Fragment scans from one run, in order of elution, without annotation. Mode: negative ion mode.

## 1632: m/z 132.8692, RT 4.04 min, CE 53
# Product m/z|rel_int
68.996|83.0
91.993|8.1
112.987|11.7
115.922|7.7
132.869|100.0

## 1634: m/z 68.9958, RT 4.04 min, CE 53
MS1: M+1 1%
# Product m/z|rel_int
50.277|81.9
56.066|86.0
66.384|100.0
66.902|90.0

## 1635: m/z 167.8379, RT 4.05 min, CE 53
# Product m/z|rel_int
50.396|4.4
52.427|3.6
59.394|4.1
65.597|4.5
68.906|3.9
91.991|7.1
132.869|100.0
163.636|4.8

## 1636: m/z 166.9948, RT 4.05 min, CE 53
# Product m/z|rel_int
52.257|11.8
54.136|11.4
68.996|100.0
71.499|14.5
91.989|21.2
132.869|42.8
137.700|14.1

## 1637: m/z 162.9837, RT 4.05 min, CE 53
# Product m/z|rel_int
61.988|100.0
116.923|3.7
118.994|6.9

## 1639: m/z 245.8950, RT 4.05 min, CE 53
# Product m/z|rel_int
61.988|100.0

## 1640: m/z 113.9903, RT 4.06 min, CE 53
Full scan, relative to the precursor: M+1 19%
# Product m/z|rel_int
61.894|15.3
67.036|16.2
68.996|90.1
69.999|100.0
98.073|17.1
101.918|16.6

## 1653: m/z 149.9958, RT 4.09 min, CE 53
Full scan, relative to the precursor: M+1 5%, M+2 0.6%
# Product m/z|rel_int
54.172|13.3
56.985|12.8
64.113|13.1
106.006|47.0
149.996|100.0

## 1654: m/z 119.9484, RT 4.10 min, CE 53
# Product m/z|rel_int
61.988|100.0

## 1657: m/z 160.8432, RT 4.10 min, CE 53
# Product m/z|rel_int
61.756|6.2
80.820|7.7
84.600|7.6
88.086|8.2
91.433|6.7
103.342|8.0
116.930|13.2
130.722|7.6
160.843|100.0

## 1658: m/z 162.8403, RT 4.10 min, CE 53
# Product m/z|rel_int
61.988|100.0
118.994|5.5
162.841|35.4

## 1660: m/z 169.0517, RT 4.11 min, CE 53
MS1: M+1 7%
# Product m/z|rel_int
57.034|29.1
79.085|29.9
79.958|31.0
83.014|29.4
85.030|29.6
91.990|57.0
107.053|30.3
132.869|45.7
134.867|100.0
169.051|54.3

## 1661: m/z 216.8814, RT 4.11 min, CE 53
# Product m/z|rel_int
57.896|3.5
61.988|100.0
71.931|3.7
81.088|3.9
91.989|5.9
99.927|32.1
116.930|21.1
124.893|28.4
170.889|6.3
178.904|5.9
199.852|7.2

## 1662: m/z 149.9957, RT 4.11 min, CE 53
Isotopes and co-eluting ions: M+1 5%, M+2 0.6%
# Product m/z|rel_int
50.561|66.3
51.688|59.0
55.266|75.8
63.970|69.7
71.691|68.8
91.992|100.0
95.222|87.2
102.806|70.9
124.631|83.6

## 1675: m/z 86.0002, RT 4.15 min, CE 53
# Product m/z|rel_int
50.230|3.4
60.302|3.4
79.195|3.7
86.000|100.0

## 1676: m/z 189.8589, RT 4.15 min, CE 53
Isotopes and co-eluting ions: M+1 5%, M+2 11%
# Product m/z|rel_int
61.988|100.0
91.858|4.1
91.992|4.3
99.945|4.8
143.867|38.5
161.877|17.4

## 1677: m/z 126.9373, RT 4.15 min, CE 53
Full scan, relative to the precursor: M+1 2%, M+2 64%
# Product m/z|rel_int
51.080|6.4
82.947|100.0
82.982|6.9
91.992|11.1

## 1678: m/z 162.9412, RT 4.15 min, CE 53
# Product m/z|rel_int
61.988|100.0
118.994|8.0

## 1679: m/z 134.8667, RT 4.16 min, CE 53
# Product m/z|rel_int
91.992|6.8
99.927|36.8
134.867|100.0

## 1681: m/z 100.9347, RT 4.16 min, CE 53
# Product m/z|rel_int
70.322|18.5
71.426|17.5
74.275|22.3
74.705|17.8
75.481|18.9
75.577|17.5
84.675|19.4
100.935|100.0

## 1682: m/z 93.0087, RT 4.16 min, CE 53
# Product m/z|rel_int
56.929|10.5
64.007|27.0
65.015|51.0
65.999|20.1
93.010|100.0

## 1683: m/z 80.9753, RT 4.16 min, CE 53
# Product m/z|rel_int
54.102|100.0
54.378|87.8
58.021|84.2
71.336|95.4
73.865|89.2

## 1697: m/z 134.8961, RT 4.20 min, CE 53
# Product m/z|rel_int
91.992|7.6
99.927|74.8
134.896|100.0

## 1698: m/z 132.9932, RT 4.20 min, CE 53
# Product m/z|rel_int
68.996|100.0
70.924|4.0
110.020|5.3
112.987|14.4

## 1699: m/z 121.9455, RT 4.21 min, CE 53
# Product m/z|rel_int
61.988|100.0
83.066|3.1
91.993|5.1

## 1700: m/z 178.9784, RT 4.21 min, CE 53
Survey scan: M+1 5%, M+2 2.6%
# Product m/z|rel_int
60.983|6.0
83.892|5.9
84.991|100.0
91.992|14.6
127.032|7.5

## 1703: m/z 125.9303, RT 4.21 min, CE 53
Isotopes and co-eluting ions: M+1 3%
# Product m/z|rel_int
61.988|16.9
65.999|28.4
103.109|21.0
111.148|15.2
125.930|100.0

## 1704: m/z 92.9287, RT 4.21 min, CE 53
# Product m/z|rel_int
53.917|13.3
64.004|13.1
64.007|35.1
65.015|100.0
65.999|44.5
76.043|14.3
92.929|37.2

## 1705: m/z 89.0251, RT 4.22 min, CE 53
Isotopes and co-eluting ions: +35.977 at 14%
# Product m/z|rel_int
50.785|22.5
55.922|15.3
63.382|17.1
89.025|100.0

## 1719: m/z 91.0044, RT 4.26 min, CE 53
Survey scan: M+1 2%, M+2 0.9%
# Product m/z|rel_int
51.161|80.8
54.888|79.1
61.675|89.6
69.091|100.0
69.309|86.0

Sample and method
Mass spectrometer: Thermo Q Exactive Orbitrap
Run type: blank
Data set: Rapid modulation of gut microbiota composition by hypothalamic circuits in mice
